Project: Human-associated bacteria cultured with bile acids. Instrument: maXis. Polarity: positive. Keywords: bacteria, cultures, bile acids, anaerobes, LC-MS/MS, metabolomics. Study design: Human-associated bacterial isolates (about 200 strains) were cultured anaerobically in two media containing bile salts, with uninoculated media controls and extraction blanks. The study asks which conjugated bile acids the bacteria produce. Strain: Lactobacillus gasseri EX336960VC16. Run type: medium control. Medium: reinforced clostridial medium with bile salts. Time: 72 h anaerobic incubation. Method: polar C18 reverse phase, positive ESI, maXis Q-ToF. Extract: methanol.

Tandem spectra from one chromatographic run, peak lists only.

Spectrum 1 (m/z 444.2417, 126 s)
|peak_mz|Intensity|
|:---|:---|
|86.0772|141|
|115.0687|33|
|116.0549|27|
|127.0746|28|
|128.0924|39|
|129.0863|32|
|130.0358|117|
|131.0333|26|
|133.0441|32|
|147.0620|356|
|148.0653|30|
|173.1158|287|
|184.1023|26|
|185.1501|54|
|201.1114|75|
|213.0773|123|
|227.0930|123|
|230.1038|380|
|244.1183|999|
|245.1238|144|
|301.1125|28|
|357.1385|30|

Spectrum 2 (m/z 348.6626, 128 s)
|peak_mz|Intensity|
|:---|:---|
|84.0236|232|
|84.0614|272|
|86.0789|246|
|101.0512|104|
|104.0343|145|
|110.0554|999|
|111.0580|153|
|113.0493|112|
|116.0532|460|
|118.0703|198|
|129.0861|280|
|147.0584|209|
|157.0838|890|
|173.1140|145|
|175.1054|107|
|178.1203|110|
|205.0880|594|
|207.0777|190|
|244.1234|140|
|253.0868|166|
|272.1642|109|
|323.0868|117|

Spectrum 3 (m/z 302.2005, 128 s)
|peak_mz|Intensity|
|:---|:---|
|84.0257|121|
|85.9861|83|
|86.0777|999|
|88.0218|174|
|101.0526|88|
|110.0451|91|
|112.0576|85|
|113.0544|110|
|145.0822|179|
|157.0650|95|
|157.0923|81|
|158.0071|122|
|181.9963|79|
|183.1003|195|
|185.0728|85|
|187.1348|79|
|207.1101|117|
|222.0959|97|
|245.1227|254|
|250.0122|112|
|268.9935|81|
|293.1362|117|

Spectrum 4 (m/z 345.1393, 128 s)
|peak_mz|Intensity|
|:---|:---|
|84.0622|278|
|86.0785|544|
|110.0536|235|
|112.0564|134|
|116.0546|177|
|129.0829|355|
|130.0472|180|
|130.0733|133|
|136.0610|999|
|137.0639|177|
|147.0619|106|
|155.0683|153|
|157.0828|273|
|159.0782|118|
|173.1172|183|
|195.0748|129|
|201.1097|111|
|226.1102|113|
|253.0838|179|
|262.1265|112|
|284.1326|191|
|343.1818|154|

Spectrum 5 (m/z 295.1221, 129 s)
|peak_mz|Intensity|
|:---|:---|
|84.0251|386|
|84.0622|65|
|90.0378|63|
|97.0139|54|
|98.0799|56|
|100.0077|86|
|102.0386|83|
|110.0598|68|
|115.0362|94|
|120.0645|999|
|121.0676|64|
|127.0723|75|
|146.0133|125|
|152.0614|65|
|166.0771|86|
|175.1043|71|
|186.0711|59|
|195.0095|54|
|202.0707|74|
|203.0408|76|
|225.0086|60|
|283.0760|62|

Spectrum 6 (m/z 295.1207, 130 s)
|peak_mz|Intensity|
|:---|:---|
|84.0251|386|
|84.0604|189|
|84.9387|126|
|85.0297|154|
|110.0550|237|
|113.0559|90|
|120.0641|999|
|129.0863|107|
|130.0699|217|
|146.0115|271|
|155.0676|119|
|166.0727|371|
|177.0891|90|
|179.1068|84|
|201.0710|81|
|216.0523|92|
|228.2240|87|
|231.1025|309|
|238.1228|121|
|247.1455|93|
|253.0576|118|
|263.0650|82|

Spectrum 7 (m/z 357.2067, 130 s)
|peak_mz|Intensity|
|:---|:---|
|84.0241|209|
|86.0774|594|
|110.0563|505|
|122.0514|139|
|123.0399|175|
|127.0712|463|
|129.0836|196|
|155.0688|999|
|161.0540|141|
|166.0822|152|
|173.0811|191|
|173.9720|136|
|175.1091|214|
|196.0964|139|
|211.1026|212|
|227.1036|178|
|255.0949|141|
|257.1839|183|
|272.1610|133|
|311.1814|133|
|315.0002|162|
|321.0888|157|

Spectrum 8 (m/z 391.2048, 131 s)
|peak_mz|Intensity|
|:---|:---|
|84.0600|242|
|86.0410|234|
|86.0770|245|
|88.0200|142|
|120.0648|411|
|129.0890|161|
|136.0684|126|
|141.0878|129|
|164.0925|431|
|165.1014|133|
|177.0899|214|
|189.0754|497|
|212.1187|139|
|213.1243|171|
|224.1069|139|
|230.1293|999|
|231.1348|209|
|307.1566|325|
|309.1740|726|
|310.1652|126|
|355.1772|142|
|357.1977|227|

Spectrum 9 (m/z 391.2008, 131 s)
|peak_mz|Intensity|
|:---|:---|
|86.0408|249|
|86.0773|228|
|98.0797|138|
|110.0553|316|
|120.0628|304|
|129.0860|149|
|158.0787|155|
|164.0920|270|
|177.0927|178|
|189.0762|701|
|196.1238|264|
|198.0998|158|
|210.1015|170|
|212.1149|156|
|216.1113|159|
|230.1284|999|
|307.1550|334|
|308.1627|159|
|309.1731|617|
|339.1869|220|
|355.1778|210|
|357.1948|219|

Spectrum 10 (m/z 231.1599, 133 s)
|peak_mz|Intensity|
|:---|:---|
|84.0250|174|
|84.0638|80|
|84.9413|38|
|85.0625|38|
|86.0774|767|
|87.0788|72|
|110.0511|50|
|112.0717|31|
|116.0542|999|
|118.0699|52|
|129.0862|48|
|139.0821|46|
|146.9595|32|
|160.0891|40|
|165.0074|29|
|167.0850|29|
|167.1032|30|
|174.1222|31|
|181.0825|30|
|183.1024|33|
|185.0616|27|
|197.1537|27|

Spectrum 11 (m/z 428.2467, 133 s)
|peak_mz|Intensity|
|:---|:---|
|84.0614|341|
|110.0539|125|
|127.0725|96|
|128.0555|109|
|129.0498|143|
|130.0341|283|
|146.0458|102|
|147.0604|469|
|158.1228|86|
|171.0605|90|
|194.1041|89|
|195.0967|189|
|227.0994|95|
|235.1137|83|
|238.1053|93|
|242.1022|95|
|244.1192|999|
|245.1229|143|
|265.0876|96|
|266.0372|90|
|403.2236|84|
|408.1825|83|

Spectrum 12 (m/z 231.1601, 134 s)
|peak_mz|Intensity|
|:---|:---|
|84.0250|322|
|84.0628|69|
|84.9408|41|
|85.0193|25|
|86.0772|999|
|87.0788|65|
|98.0482|24|
|110.0539|54|
|112.0712|22|
|116.0542|864|
|117.0572|69|
|129.0834|25|
|130.0484|31|
|132.0866|37|
|141.0110|24|
|178.1174|26|
|183.0963|44|

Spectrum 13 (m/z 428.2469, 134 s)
|peak_mz|Intensity|
|:---|:---|
|84.0259|96|
|84.0599|103|
|86.0772|257|
|91.0358|45|
|110.0537|108|
|114.0518|51|
|115.0734|48|
|129.0844|81|
|130.0329|189|
|143.0691|57|
|146.0426|71|
|147.0622|615|
|157.1171|111|
|183.1373|55|
|197.0907|52|
|203.0912|63|
|227.0943|176|
|242.1057|56|
|244.1202|999|
|245.1221|135|
|345.1408|53|
|356.2036|52|

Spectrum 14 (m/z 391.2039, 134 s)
|peak_mz|Intensity|
|:---|:---|
|84.0616|259|
|85.0658|71|
|86.0411|109|
|86.0773|274|
|110.0533|68|
|116.0566|88|
|136.0597|90|
|145.0445|65|
|164.0936|192|
|182.1019|79|
|189.0767|307|
|212.1171|160|
|229.1444|72|
|230.1286|999|
|231.1219|102|
|307.1619|180|
|308.1630|82|
|309.1716|181|
|310.1742|90|
|339.1894|83|
|355.1805|190|
|357.1974|154|

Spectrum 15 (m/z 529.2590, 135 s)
|peak_mz|Intensity|
|:---|:---|
|86.0410|248|
|101.0531|357|
|102.0371|282|
|110.0533|999|
|127.0698|411|
|129.0872|248|
|155.0694|342|
|159.0652|277|
|171.0640|331|
|185.1152|300|
|186.1115|406|
|187.0568|608|
|187.0930|859|
|188.0917|287|
|198.1125|272|
|203.0894|903|
|217.0804|269|
|242.1042|300|
|244.1208|911|
|331.1537|453|
|351.1212|261|
|373.1855|235|

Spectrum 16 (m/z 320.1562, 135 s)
|peak_mz|Intensity|
|:---|:---|
|84.0251|558|
|84.0597|986|
|84.9393|232|
|86.0772|598|
|95.0412|353|
|104.0353|358|
|106.0327|250|
|110.0537|984|
|120.0644|616|
|126.0740|237|
|129.0853|999|
|132.0848|217|
|136.0598|487|
|137.0584|204|
|143.0664|212|
|169.0826|237|
|172.1040|605|
|175.1073|419|
|176.1052|202|
|205.0933|209|
|217.1241|313|
|218.1288|340|

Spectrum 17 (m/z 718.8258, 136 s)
|peak_mz|Intensity|
|:---|:---|
|129.0860|102|
|143.0660|113|
|171.0643|117|
|189.0738|151|
|244.1213|309|
|300.1103|107|
|414.1891|90|
|415.1352|91|
|448.1898|111|
|476.6956|134|
|511.2545|187|
|562.2343|85|
|613.7955|94|
|645.7903|179|
|654.7907|999|
|655.2950|691|
|655.7924|311|
|670.3559|87|
|681.3268|107|
|715.3743|117|
|716.8525|115|
|718.8249|361|

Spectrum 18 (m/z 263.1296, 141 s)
|peak_mz|Intensity|
|:---|:---|
|84.0249|123|
|84.0618|628|
|86.0770|999|
|87.0791|106|
|91.0367|149|
|103.0371|67|
|108.0630|66|
|110.0540|256|
|116.0545|106|
|119.0325|88|
|120.0646|540|
|121.0683|92|
|129.0860|303|
|130.0898|95|
|147.0987|150|
|150.0468|126|
|157.0957|82|
|157.1186|228|
|164.0699|69|
|166.0735|153|
|244.1561|415|
|263.1327|104|

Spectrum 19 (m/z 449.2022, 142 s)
|peak_mz|Intensity|
|:---|:---|
|84.0247|167|
|84.0611|173|
|86.0770|372|
|104.0349|929|
|110.0537|204|
|116.0539|838|
|120.0642|129|
|129.0862|299|
|130.0699|621|
|136.0596|106|
|141.0508|268|
|157.0833|384|
|167.0679|95|
|175.0955|568|
|185.0795|999|
|186.0813|121|
|199.0983|102|
|203.0909|529|
|205.0887|150|
|244.1054|90|
|247.1015|276|
|316.1245|132|

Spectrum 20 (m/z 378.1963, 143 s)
|peak_mz|Intensity|
|:---|:---|
|84.0242|33|
|84.0614|93|
|86.0769|87|
|102.0376|23|
|110.0536|99|
|115.0691|25|
|116.0538|271|
|119.0321|33|
|120.0640|80|
|127.0722|38|
|129.0860|135|
|136.0603|999|
|137.0635|74|
|155.0685|30|
|173.0814|35|
|176.0674|22|
|215.1291|27|
|221.0921|72|
|233.1160|44|
|235.1340|180|
|236.1377|22|
|249.0892|30|

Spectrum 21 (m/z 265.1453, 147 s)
|peak_mz|Intensity|
|:---|:---|
|84.0251|22|
|84.0616|37|
|86.0781|48|
|91.0337|21|
|93.0507|20|
|103.0364|99|
|104.0380|34|
|112.0676|20|
|116.0534|279|
|117.0554|21|
|120.0643|999|
|121.0674|100|
|129.0857|26|
|159.0778|25|
|166.0731|87|

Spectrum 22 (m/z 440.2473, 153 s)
|peak_mz|Intensity|
|:---|:---|
|84.0255|153|
|86.0774|311|
|104.0343|133|
|110.0527|205|
|112.0687|142|
|115.0704|134|
|120.0644|577|
|127.0687|140|
|129.0870|262|
|136.0633|154|
|147.0607|320|
|164.0942|239|
|169.1206|267|
|183.1387|167|
|197.1177|167|
|200.1296|152|
|212.1143|145|
|229.1447|192|
|230.1284|481|
|244.0844|141|
|244.1196|999|
|357.1740|530|

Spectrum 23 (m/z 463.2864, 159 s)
|peak_mz|Intensity|
|:---|:---|
|84.0249|150|
|84.0610|119|
|86.0771|977|
|87.0809|112|
|102.0373|174|
|110.0547|179|
|115.0700|148|
|118.0689|306|
|120.0647|172|
|129.0861|576|
|157.0832|141|
|197.1168|135|
|198.1129|234|
|215.1318|149|
|226.1083|999|
|227.1077|105|
|229.1447|604|
|231.1611|195|
|243.1240|310|
|263.1281|211|
|339.1982|467|
|453.2776|200|

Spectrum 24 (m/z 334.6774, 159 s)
|peak_mz|Intensity|
|:---|:---|
|86.0769|290|
|120.0640|119|
|125.0521|65|
|139.0712|59|
|141.0852|154|
|143.1032|154|
|156.0877|178|
|157.0907|51|
|166.0734|69|
|167.0678|203|
|173.1141|44|
|183.1006|58|
|184.0959|266|
|195.0646|113|
|201.1121|999|
|202.1139|49|
|212.0916|380|
|229.1445|426|
|230.1459|51|
|264.1233|49|
|309.1385|136|
|326.1638|46|

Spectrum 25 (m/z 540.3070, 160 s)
|peak_mz|Intensity|
|:---|:---|
|84.0255|54|
|86.0770|284|
|129.0875|69|
|141.0876|67|
|155.1038|91|
|183.1001|86|
|183.1373|62|
|200.1282|705|
|201.1322|78|
|211.1329|98|
|215.1281|999|
|216.1323|100|
|229.1426|89|
|230.1016|54|
|264.1176|62|
|280.1922|60|
|308.1889|133|
|316.1804|95|
|391.2345|60|
|409.2403|84|
|454.2288|62|
|537.3058|92|

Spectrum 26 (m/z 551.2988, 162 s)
|peak_mz|Intensity|
|:---|:---|
|86.0771|71|
|126.0364|26|
|136.0614|30|
|155.1031|36|
|183.1008|58|
|183.1378|22|
|200.1287|385|
|201.1319|45|
|211.1304|36|
|215.1288|23|
|228.1248|95|
|229.1436|300|
|230.1473|67|
|250.1049|22|
|325.1815|37|
|326.2005|999|
|327.2030|98|
|389.2065|42|
|389.7055|23|
|437.7327|164|
|438.2311|111|
|438.7364|50|

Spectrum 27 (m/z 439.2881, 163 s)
|peak_mz|Intensity|
|:---|:---|
|86.0771|386|
|87.0811|28|
|98.0421|68|
|110.0528|28|
|116.0539|207|
|120.0630|31|
|126.0383|37|
|129.0860|34|
|155.1398|33|
|167.1393|26|
|183.1368|999|
|184.1389|155|
|185.1521|32|
|211.1327|785|
|212.1373|109|
|213.1407|21|
|229.1455|310|
|230.1465|37|
|324.2216|118|
|326.2013|80|
|439.2834|23|

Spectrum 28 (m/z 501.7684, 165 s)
|peak_mz|Intensity|
|:---|:---|
|86.0768|109|
|127.0703|98|
|136.0604|372|
|137.0627|29|
|155.0674|104|
|169.1196|80|
|181.0836|62|
|183.1367|44|
|197.1160|94|
|215.1282|278|
|216.1321|55|
|226.1072|58|
|229.1438|999|
|230.1040|111|
|230.1468|81|
|249.1509|129|
|272.1518|96|
|275.0963|28|
|292.1212|132|
|310.2069|53|
|339.2029|35|
|421.1664|43|

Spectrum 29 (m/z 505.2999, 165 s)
|peak_mz|Intensity|
|:---|:---|
|86.0773|156|
|129.0862|23|
|136.0600|374|
|137.0637|42|
|183.1356|31|
|226.1096|36|
|229.1445|999|
|230.1047|40|
|230.1476|153|
|249.1515|115|
|250.1515|32|
|339.2005|20|

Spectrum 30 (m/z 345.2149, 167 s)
|peak_mz|Intensity|
|:---|:---|
|86.0775|108|
|110.0544|999|
|111.0579|40|
|116.0545|137|
|136.0651|24|
|138.0517|96|
|166.0483|102|
|178.1208|195|
|183.1388|96|
|206.1182|51|
|211.1320|76|
|223.1454|731|
|224.1483|93|
|229.1448|338|
|233.1260|26|
|234.1141|26|
|251.1417|769|
|252.1434|111|
|261.1233|29|
|279.1361|25|
|319.2062|32|
|330.1913|27|

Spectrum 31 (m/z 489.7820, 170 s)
|peak_mz|Intensity|
|:---|:---|
|86.0764|223|
|110.0549|96|
|167.1042|73|
|173.1157|579|
|195.1014|85|
|198.1124|117|
|201.1124|77|
|213.1171|85|
|217.1216|71|
|226.1102|571|
|227.1071|118|
|229.1438|999|
|230.1501|118|
|243.0987|108|
|326.1996|665|
|327.2035|129|
|340.1541|606|
|341.1591|158|
|376.1612|119|
|408.2210|79|
|425.2477|267|
|453.2413|344|

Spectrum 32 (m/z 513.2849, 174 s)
|peak_mz|Intensity|
|:---|:---|
|84.0253|115|
|101.0521|62|
|120.0642|159|
|148.0474|44|
|167.1039|42|
|171.1365|286|
|195.0998|76|
|199.1320|70|
|209.0781|51|
|217.1228|140|
|227.0917|71|
|245.1040|999|
|246.1076|138|
|342.1744|305|
|343.1792|72|
|355.1559|43|
|358.2080|86|
|427.2662|131|
|455.2620|278|
|456.2674|115|
|472.2896|201|
|486.2666|82|

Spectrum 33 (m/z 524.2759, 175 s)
|peak_mz|Intensity|
|:---|:---|
|86.0767|48|
|98.0424|44|
|120.0631|118|
|136.0607|90|
|167.1049|55|
|169.1230|54|
|171.1357|834|
|172.1396|91|
|199.1327|263|
|217.1207|83|
|229.1421|59|
|245.1124|114|
|320.1593|53|
|376.6787|504|
|377.1811|316|
|377.6794|48|
|425.2061|999|
|425.7068|526|
|426.2104|199|
|455.2710|37|
|456.2631|50|
|508.2383|180|

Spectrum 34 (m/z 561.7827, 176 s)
|peak_mz|Intensity|
|:---|:---|
|119.0318|42|
|120.0639|106|
|136.0607|999|
|137.0632|90|
|217.1219|541|
|218.1256|102|
|230.1042|160|
|235.1333|784|
|236.1369|49|
|245.1158|172|
|263.1289|183|
|264.1359|41|
|360.1874|102|
|361.2055|37|
|365.2123|33|
|408.1834|34|
|422.7006|41|
|430.7127|258|
|431.2181|70|
|431.7125|43|
|512.7542|35|
|519.2538|40|

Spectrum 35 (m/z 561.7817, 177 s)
|peak_mz|Intensity|
|:---|:---|
|120.0648|102|
|136.0608|999|
|137.0628|55|
|217.1229|505|
|218.1212|83|
|230.1017|165|
|235.1340|515|
|236.1406|79|
|245.1174|204|
|252.0857|53|
|263.1316|160|
|264.1323|39|
|309.1526|44|
|360.1860|72|
|382.1819|42|
|422.1987|48|
|430.7107|151|
|431.2139|120|
|462.2329|36|
|502.2542|53|
|519.2551|75|
|527.2986|36|

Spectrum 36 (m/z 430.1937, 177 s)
|peak_mz|Intensity|
|:---|:---|
|86.0776|64|
|120.0637|67|
|169.1228|67|
|188.0602|86|
|199.1721|79|
|270.1230|133|
|287.1562|142|
|296.1536|107|
|310.1534|323|
|311.1545|112|
|316.1363|223|
|318.1401|107|
|330.1324|242|
|365.1928|62|
|365.6635|88|
|380.6576|999|
|381.1608|504|
|381.6593|142|
|407.1942|97|
|423.1805|112|
|428.2278|99|
|430.1937|490|

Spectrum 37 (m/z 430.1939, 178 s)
|peak_mz|Intensity|
|:---|:---|
|86.0771|190|
|98.0432|83|
|199.1680|77|
|213.0748|91|
|244.1197|75|
|261.1193|84|
|310.1496|345|
|311.1526|88|
|316.1312|149|
|330.1370|93|
|366.1785|86|
|371.6660|114|
|379.6691|77|
|380.6575|999|
|381.1616|518|
|381.6617|79|
|382.6631|114|
|397.2089|113|
|400.1981|81|
|407.6938|115|
|423.1891|85|
|430.1943|762|

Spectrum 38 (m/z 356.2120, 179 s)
|peak_mz|Intensity|
|:---|:---|
|84.0258|218|
|86.0781|999|
|113.0476|104|
|129.0476|147|
|135.0175|108|
|141.0871|171|
|144.0647|122|
|170.0465|226|
|171.1347|102|
|172.1036|228|
|179.0119|98|
|182.0834|179|
|197.1187|248|
|198.0131|118|
|218.0397|98|
|257.0689|185|
|263.0873|112|
|270.0663|130|
|272.9984|118|
|300.0903|224|
|320.1428|128|
|347.1698|285|

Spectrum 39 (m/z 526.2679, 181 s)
|peak_mz|Intensity|
|:---|:---|
|86.0766|119|
|120.0636|87|
|155.0665|315|
|171.1348|194|
|197.1173|84|
|217.1173|246|
|229.1459|999|
|286.1683|175|
|313.1431|178|
|315.1582|78|
|341.1393|99|
|343.1649|119|
|353.1390|83|
|361.1677|111|
|371.1554|182|
|376.6738|112|
|379.1851|95|
|383.2278|192|
|399.2018|149|
|400.2103|79|
|425.2059|251|
|474.7369|100|

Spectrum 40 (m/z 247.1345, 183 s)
|peak_mz|Intensity|
|:---|:---|
|84.0226|47|
|85.0206|94|
|85.0449|58|
|103.0386|198|
|105.0518|152|
|113.0167|203|
|115.0417|47|
|116.0443|53|
|117.0520|47|
|118.0451|49|
|119.0677|50|
|120.0641|999|
|124.0784|40|
|154.0596|103|
|156.0735|138|
|172.9347|44|
|174.1159|247|
|175.1165|163|
|188.0916|49|
|196.9198|59|
|197.1199|81|
|202.1094|70|

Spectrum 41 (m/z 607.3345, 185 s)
|peak_mz|Intensity|
|:---|:---|
|86.0773|59|
|133.0457|89|
|136.0610|160|
|155.0680|109|
|183.1376|88|
|185.1517|154|
|211.1364|43|
|213.0749|148|
|213.1486|152|
|217.1210|61|
|230.1031|999|
|231.1057|93|
|245.1190|62|
|252.1228|48|
|337.2146|335|
|365.2118|185|
|366.2126|47|
|380.1976|50|
|399.1978|66|
|457.2792|36|
|473.2751|43|
|594.3251|69|

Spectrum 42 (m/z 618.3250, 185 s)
|peak_mz|Intensity|
|:---|:---|
|86.0776|441|
|87.0777|115|
|102.0380|112|
|110.0516|116|
|129.0847|284|
|136.0600|999|
|137.0629|143|
|185.1529|992|
|213.1087|121|
|213.1484|788|
|214.1534|168|
|217.1220|283|
|230.1019|519|
|233.1230|131|
|245.1196|179|
|271.1243|115|
|430.7162|424|
|477.9953|170|
|512.2466|295|
|512.7473|141|
|539.9987|238|
|616.3048|295|

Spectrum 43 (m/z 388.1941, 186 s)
|peak_mz|Intensity|
|:---|:---|
|86.0770|148|
|120.0650|266|
|171.1349|999|
|177.0917|335|
|199.1336|157|
|245.1297|179|
|283.0650|142|
|297.1333|210|
|306.1398|228|
|311.1339|177|
|318.1068|221|
|320.1401|523|
|328.0890|133|
|351.1431|197|
|359.6609|173|
|360.1609|171|
|361.1615|168|
|361.6581|583|
|362.1526|222|
|368.6648|653|
|369.1682|447|
|384.6599|341|

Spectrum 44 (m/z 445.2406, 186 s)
|peak_mz|Intensity|
|:---|:---|
|120.0646|119|
|127.0704|126|
|136.0605|999|
|137.0651|90|
|155.0665|304|
|183.1362|76|
|217.1217|283|
|218.1307|69|
|229.1444|809|
|230.1472|151|
|235.1335|473|
|245.1196|390|
|246.1227|70|
|254.1378|55|
|263.1292|81|
|264.1304|63|
|286.1677|205|
|302.1429|63|
|337.2213|105|
|371.2011|109|
|383.2224|394|
|399.1974|97|

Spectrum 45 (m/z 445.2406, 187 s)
|peak_mz|Intensity|
|:---|:---|
|127.0695|106|
|136.0602|999|
|137.0624|117|
|155.0674|280|
|173.1160|51|
|217.1227|412|
|218.1296|42|
|229.1440|755|
|230.1467|110|
|233.1169|50|
|235.1341|482|
|245.1194|313|
|246.1204|93|
|252.1241|62|
|263.1300|109|
|286.1672|183|
|337.2162|89|
|360.1819|53|
|383.2218|429|
|384.2294|94|
|399.1982|260|
|400.2007|75|

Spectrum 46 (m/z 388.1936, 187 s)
|peak_mz|Intensity|
|:---|:---|
|120.0640|442|
|166.0722|160|
|171.1347|999|
|245.0874|166|
|297.1366|444|
|300.0891|246|
|311.1280|183|
|320.1471|368|
|342.1688|261|
|345.6625|238|
|346.1754|166|
|346.6701|196|
|359.6601|156|
|360.6535|166|
|361.1552|179|
|361.6591|477|
|367.1669|183|
|368.1037|164|
|368.6632|675|
|369.1653|660|
|369.6730|236|
|385.1683|160|

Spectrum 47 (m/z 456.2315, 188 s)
|peak_mz|Intensity|
|:---|:---|
|86.0754|53|
|91.0377|40|
|120.0612|39|
|129.0879|42|
|136.0602|999|
|137.0670|39|
|169.0847|44|
|217.1296|40|
|218.1230|39|
|227.0868|39|
|229.1066|52|
|229.1366|67|
|235.1326|562|
|236.1345|71|
|247.1380|45|
|263.1304|44|
|365.1918|44|
|383.2213|53|
|405.2007|83|
|406.7015|58|
|439.1900|55|
|441.1977|66|

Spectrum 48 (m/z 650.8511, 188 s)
|peak_mz|Intensity|
|:---|:---|
|120.0635|100|
|136.0589|48|
|155.0687|54|
|173.1154|159|
|183.1352|113|
|201.1112|263|
|213.0754|146|
|217.1238|71|
|230.1037|999|
|231.1045|130|
|244.1190|133|
|245.1197|52|
|252.1239|60|
|300.1849|323|
|301.1894|74|
|337.2175|223|
|365.2138|192|
|463.2600|48|
|581.3400|69|
|594.3194|138|
|595.3287|49|
|609.3376|87|

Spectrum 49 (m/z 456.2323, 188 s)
|peak_mz|Intensity|
|:---|:---|
|136.0597|999|
|137.0609|186|
|144.0647|68|
|155.0697|68|
|169.0940|68|
|217.1233|102|
|229.1427|152|
|235.1332|360|
|236.1313|82|
|245.1185|93|
|247.1332|88|
|252.1356|52|
|263.1286|112|
|292.1166|68|
|325.1556|113|
|335.6534|53|
|364.0533|58|
|383.2198|117|
|393.1817|60|
|421.2261|58|
|439.1882|116|
|454.1960|55|

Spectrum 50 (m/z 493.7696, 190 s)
|peak_mz|Intensity|
|:---|:---|
|116.0547|999|
|120.0617|148|
|136.0595|513|
|155.0674|241|
|183.1365|354|
|215.1270|141|
|217.1187|319|
|229.1426|334|
|233.1164|141|
|236.1287|159|
|245.1221|204|
|263.1444|143|
|322.1407|154|
|337.2162|382|
|365.2318|137|
|366.2144|213|
|383.2285|141|
|399.1951|232|
|400.1960|143|
|414.6524|135|
|436.5285|141|
|480.2815|172|

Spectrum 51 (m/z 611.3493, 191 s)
|peak_mz|Intensity|
|:---|:---|
|84.0252|111|
|86.0771|191|
|120.0629|58|
|136.0611|75|
|183.1343|79|
|197.1167|150|
|201.1158|64|
|213.1509|70|
|226.1080|95|
|227.1031|56|
|230.1042|76|
|245.1031|999|
|246.1084|150|
|296.1906|186|
|337.2153|68|
|342.1760|64|
|393.2367|108|
|395.2645|65|
|455.2625|112|
|466.1013|63|
|470.2311|65|
|583.3203|169|

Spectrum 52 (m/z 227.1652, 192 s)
|peak_mz|Intensity|
|:---|:---|
|84.9377|53|
|86.0764|999|
|95.0641|82|
|99.9640|70|
|114.0745|378|
|114.8965|57|
|119.0720|93|
|125.0930|80|
|126.0388|69|
|126.0731|93|
|127.0637|69|
|134.8917|86|
|154.1435|469|
|155.1513|138|
|163.9291|75|
|170.0794|50|
|171.0960|53|
|172.0937|70|
|182.1434|89|
|183.0450|77|
|222.9588|59|
|227.1682|52|

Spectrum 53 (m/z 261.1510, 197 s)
|peak_mz|Intensity|
|:---|:---|
|83.9572|23|
|84.0616|32|
|86.0794|37|
|91.0351|31|
|93.0524|33|
|105.0516|131|
|106.0577|22|
|113.0142|53|
|114.0742|35|
|120.0368|32|
|120.0643|999|
|121.0700|62|
|130.0798|32|
|131.0600|27|
|132.0640|53|
|170.0886|28|
|170.9360|23|
|188.1312|170|
|198.1190|29|
|216.1261|42|
|233.1593|48|
|261.1516|48|

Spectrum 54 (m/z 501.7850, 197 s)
|peak_mz|Intensity|
|:---|:---|
|86.0772|214|
|120.0636|216|
|136.0618|132|
|155.0665|355|
|185.1519|529|
|213.1537|161|
|217.1211|475|
|229.1431|999|
|230.1444|84|
|233.1196|96|
|245.1192|426|
|246.1234|97|
|261.1161|135|
|263.1309|97|
|286.1705|162|
|331.1899|109|
|371.2007|76|
|383.2239|310|
|384.2362|112|
|388.1929|89|
|399.1980|89|
|404.7906|90|

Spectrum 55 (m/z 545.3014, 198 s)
|peak_mz|Intensity|
|:---|:---|
|86.0767|166|
|110.0561|139|
|113.0320|121|
|120.0649|121|
|136.0587|113|
|141.0815|115|
|155.0702|194|
|173.1168|446|
|199.1685|125|
|201.1120|563|
|217.1208|147|
|229.1066|141|
|229.1430|999|
|231.1066|137|
|248.1331|135|
|300.1865|377|
|369.0302|115|
|381.2330|113|
|382.4453|127|
|383.2267|794|
|488.8169|141|
|530.2917|115|

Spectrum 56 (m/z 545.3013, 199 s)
|peak_mz|Intensity|
|:---|:---|
|116.0511|500|
|136.0593|589|
|155.0689|302|
|173.1160|999|
|174.1121|168|
|183.1386|189|
|201.1111|783|
|211.1023|355|
|212.1316|195|
|215.1416|168|
|217.1200|505|
|229.1452|897|
|245.1175|171|
|270.1543|197|
|285.1921|163|
|286.1674|413|
|300.1814|418|
|301.1916|229|
|325.1453|181|
|383.2281|776|
|426.2408|184|
|436.2609|323|

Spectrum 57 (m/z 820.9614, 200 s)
|peak_mz|Intensity|
|:---|:---|
|101.0537|459|
|136.0595|269|
|171.0608|265|
|200.1189|347|
|227.1004|459|
|268.1200|259|
|331.1610|287|
|344.1748|924|
|360.1875|734|
|426.2220|256|
|568.3045|287|
|583.3274|312|
|584.3311|262|
|598.3590|303|
|608.3382|337|
|645.7122|278|
|707.3984|999|
|707.8956|484|
|708.3951|421|
|725.4163|624|
|726.4225|253|
|818.3788|378|

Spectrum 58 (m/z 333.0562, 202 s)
|peak_mz|Intensity|
|:---|:---|
|84.9387|111|
|98.9703|96|
|103.0380|121|
|115.0681|83|
|120.0630|98|
|130.0499|600|
|131.0481|91|
|154.0477|53|
|158.0265|93|
|243.0516|86|
|247.0530|98|
|250.8566|73|
|271.0164|116|
|311.0692|78|
|331.0567|106|
|333.0540|999|

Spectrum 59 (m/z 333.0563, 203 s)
|peak_mz|Intensity|
|:---|:---|
|91.0344|95|
|124.0256|80|
|130.0510|420|
|136.0591|82|
|136.9115|95|
|157.9939|93|
|167.0100|70|
|188.0619|89|
|214.1308|89|
|214.8967|148|
|222.8927|72|
|227.0153|126|
|230.0311|107|
|239.9932|76|
|244.0743|84|
|245.0941|93|
|249.0793|72|
|253.0896|87|
|267.0975|76|
|276.8902|84|
|288.0374|76|
|333.0576|999|

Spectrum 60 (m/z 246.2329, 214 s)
|peak_mz|Intensity|
|:---|:---|
|84.0600|20|
|85.0108|24|
|86.0772|22|
|88.0562|249|
|89.0570|20|
|92.9841|24|
|98.0405|26|
|102.0737|64|
|106.0689|262|
|131.1016|25|
|139.0401|19|
|182.9185|24|
|186.0949|24|
|204.9769|21|
|207.0064|27|
|217.9405|20|
|228.0849|23|
|228.2208|222|
|229.2250|44|
|234.0591|20|
|244.1157|34|
|246.2323|999|

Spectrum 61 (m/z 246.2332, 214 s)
|peak_mz|Intensity|
|:---|:---|
|84.9377|40|
|85.9423|35|
|88.0404|38|
|88.0564|269|
|98.0394|38|
|102.0721|164|
|106.0683|90|
|107.0720|73|
|120.0611|53|
|144.0328|62|
|154.0572|34|
|158.8857|35|
|160.9104|34|
|171.0751|34|
|173.0991|37|
|184.1906|49|
|202.2033|67|
|206.1295|34|
|228.2200|66|
|229.2181|44|
|241.9009|44|
|246.2327|999|

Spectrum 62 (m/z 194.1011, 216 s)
|peak_mz|Intensity|
|:---|:---|
|85.0455|53|
|91.0350|47|
|105.0584|90|
|107.0318|293|
|107.8717|61|
|109.9421|68|
|112.9253|55|
|114.9897|55|
|118.0248|51|
|133.0496|73|
|133.9415|57|
|135.0279|999|
|136.0303|111|
|145.0440|51|
|150.8993|55|
|154.9537|36|
|169.1127|58|
|171.1182|87|
|171.9933|37|
|183.9104|38|
|194.0992|83|

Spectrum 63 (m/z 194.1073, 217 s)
|peak_mz|Intensity|
|:---|:---|
|79.0332|88|
|84.9394|201|
|88.9328|102|
|107.0305|965|
|107.9331|75|
|108.0324|82|
|109.0576|79|
|121.9749|77|
|122.9808|73|
|124.0949|88|
|133.0619|100|
|134.9797|77|
|135.0285|999|
|136.0733|88|
|136.9162|86|
|137.0232|98|
|142.0005|123|
|146.0796|88|
|177.0281|92|
|188.9276|79|
|192.1608|96|
|194.1075|190|
